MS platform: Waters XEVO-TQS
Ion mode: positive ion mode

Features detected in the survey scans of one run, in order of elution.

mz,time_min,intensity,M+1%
122.198,2.67,2.5e6,-
256.609,2.67,2.4e6,-
159.577,2.67,2.3e6,-
256.993,2.67,2.1e6,-
161.689,2.67,2.1e6,-
161.881,2.67,2.1e6,-
194.780,2.67,2.0e6,-
193.179,2.67,1.7e6,-
343.784,2.67,1.6e6,-
175.642,2.69,3.1e6,-
172.890,2.69,3.0e6,-
217.181,2.69,2.0e6,-
125.206,2.69,1.9e6,-
315.749,2.69,1.8e6,-
124.694,2.69,1.7e6,-
161.369,2.69,1.6e6,-
191.579,2.71,2.9e6,-
121.750,2.71,2.2e6,-
279.330,2.71,2.0e6,-
256.673,2.71,1.9e6,-
137.495,2.71,1.9e6,-
299.620,2.72,3.0e6,-
159.961,2.72,2.9e6,-
111.125,2.72,2.5e6,-
124.822,2.72,2.3e6,-
184.091,2.72,2.3e6,-
159.513,2.72,2.1e6,-
161.497,2.72,2.0e6,-
217.053,2.74,3.2e6,-
120.278,2.74,3.0e6,-
191.323,2.74,2.9e6,-
150.296,2.74,2.5e6,-
177.626,2.74,2.2e6,-
183.579,2.74,2.1e6,-
121.046,2.74,2.0e6,-
178.906,2.74,1.7e6,-
183.963,2.74,1.6e6,-
177.754,2.74,1.6e6,-
140.119,2.74,1.3e6,-
132.887,2.76,3.7e6,-
149.592,2.76,3.2e6,-
184.219,2.76,2.9e6,-
256.929,2.76,2.5e6,-
110.677,2.76,2.4e6,-
124.950,2.76,1.9e6,-
256.289,2.76,1.9e6,-
138.455,2.76,1.8e6,-
257.057,2.76,1.7e6,-
282.787,2.76,1.5e6,-
121.814,2.77,2.9e6,-
180.570,2.77,2.7e6,-
131.351,2.77,2.5e6,-
162.073,2.77,2.2e6,-
283.107,2.77,2.1e6,-
110.997,2.77,2.0e6,-
116.309,2.77,2.0e6,-
180.954,2.79,2.9e6,-
138.647,2.79,2.5e6,-
122.070,2.79,2.4e6,-
217.693,2.79,2.0e6,-
300.260,2.79,1.6e6,-
184.027,2.81,3.0e6,-
120.982,2.81,2.8e6,-
178.138,2.81,2.5e6,-
343.719,2.81,2.4e6,-
183.771,2.81,2.4e6,-
216.541,2.81,2.2e6,-
195.164,2.81,2.1e6,-
119.446,2.81,2.1e6,-
177.690,2.81,2.0e6,-
131.799,2.81,1.8e6,-
178.074,2.81,1.7e6,-
300.068,2.81,1.7e6,-
344.232,2.81,1.6e6,-
161.689,2.82,3.0e6,-
110.741,2.82,2.8e6,-
282.659,2.82,2.0e6,-
161.817,2.84,3.3e6,-
98.324,2.84,2.8e6,-
175.514,2.84,2.7e6,-
181.146,2.84,2.6e6,-
120.598,2.84,2.4e6,-
279.266,2.84,2.3e6,-
139.991,2.84,2.2e6,-
256.481,2.84,2.0e6,-
142.487,2.84,1.7e6,-
227.422,2.84,1.4e6,-
388.139,2.86,3.3e6,-
161.433,2.86,2.8e6,-
111.061,2.86,2.5e6,-
181.082,2.86,2.4e6,-
138.263,2.86,2.0e6,-
142.679,2.87,2.9e6,-
177.370,2.87,2.4e6,-
177.946,2.87,2.3e6,-
124.758,2.87,2.3e6,-
191.515,2.87,2.2e6,-
139.415,2.87,2.2e6,-
194.780,2.87,2.0e6,-
142.871,2.87,1.9e6,-
